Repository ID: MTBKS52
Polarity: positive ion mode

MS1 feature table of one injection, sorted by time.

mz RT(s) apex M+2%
290.606 862 1.0e1 -
467.285 863 2.7e1 -
302.983 863 1.5e1 -
113.966 863 1.4e1 -
338.350 863 1.0e1 -
539.199 863 3.9e1 -
114.015 863 1.0e1 -
101.074 864 2.1e1 -
154.966 864 1.5e1 -
182.966 864 4.2e1 -
284.912 864 2.4e1 -
115.969 864 2.0e1 -
378.361 864 1.3e1 -
417.239 864 7.1e0 -
536.189 864 6.1e0 -
102.127 865 1.1e1 -
138.979 865 1.0e1 -
612.631 865 4.1e0 -
114.017 865 1.2e1 -
154.974 866 1.4e1 -
496.469 866 7.2e0 -
140.957 866 6.8e0 -
406.309 866 5.1e0 -
101.511 866 1.5e1 -
566.578 866 1.0e1 -
443.325 867 8.1e0 -
610.634 867 6.1e0 -
532.477 867 6.1e0 -
927.232 867 5.1e0 -
114.077 867 4.8e0 -
110.021 867 2.2e1 -
241.888 867 2.0e1 -
507.282 867 1.9e1 -
448.260 868 2.2e1 -
466.422 868 1.7e1 -
487.348 868 1.2e1 -
114.073 868 6.1e0 -
528.466 868 4.1e0 -
467.284 868 2.1e1 -
102.512 868 6.3e0 -
